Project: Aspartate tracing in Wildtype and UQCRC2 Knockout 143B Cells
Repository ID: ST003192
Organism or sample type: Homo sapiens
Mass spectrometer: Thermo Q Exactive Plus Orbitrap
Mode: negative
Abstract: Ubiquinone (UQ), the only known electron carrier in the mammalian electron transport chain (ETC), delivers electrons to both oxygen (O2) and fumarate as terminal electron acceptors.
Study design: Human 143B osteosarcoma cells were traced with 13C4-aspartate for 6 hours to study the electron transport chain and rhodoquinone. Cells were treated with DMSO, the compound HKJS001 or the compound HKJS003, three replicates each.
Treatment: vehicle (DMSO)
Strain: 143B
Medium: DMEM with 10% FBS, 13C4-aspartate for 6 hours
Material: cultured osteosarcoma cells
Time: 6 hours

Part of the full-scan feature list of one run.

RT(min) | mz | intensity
4.15 | 139.039 | 2.7e4
4.15 | 154.050 | 2.6e4
4.15 | 157.186 | 2.5e4
4.15 | 98.948 | 2.4e4
4.17 | 82.040 | 2.7e4
4.17 | 179.034 | 2.7e4
4.19 | 162.022 | 3.6e4
4.19 | 116.933 | 2.6e4
4.19 | 105.054 | 2.5e4
4.22 | 220.101 | 1.5e5
4.22 | 201.087 | 6.9e4
4.22 | 129.037 | 2.8e4
4.24 | 107.049 | 1.4e5
4.24 | 187.107 | 3.2e4
4.24 | 186.084 | 2.7e4
4.25 | 236.059 | 6.2e4
4.27 | 157.115 | 7.7e4
4.27 | 108.020 | 4.6e4
4.27 | 165.018 | 4.2e4
4.27 | 97.064 | 3.0e4
4.27 | 198.953 | 2.6e4
4.29 | 131.089 | 2.6e4
4.29 | 429.128 | 2.4e4
4.31 | 98.023 | 2.2e5
4.31 | 157.129 | 8.4e4
4.31 | 142.094 | 3.8e4
4.31 | 119.034 | 3.3e4
4.34 | 218.088 | 5.3e4
4.34 | 99.019 | 2.9e4
4.34 | 175.024 | 2.6e4
4.34 | 120.044 | 2.5e4
4.34 | 195.102 | 2.3e4
4.36 | 407.146 | 7.0e4
4.36 | 135.970 | 5.9e4
4.36 | 109.028 | 3.4e4
4.36 | 214.189 | 3.0e4
4.36 | 96.976 | 2.7e4
4.39 | 125.899 | 4.7e4
4.39 | 134.864 | 4.2e4
4.39 | 241.088 | 3.3e4
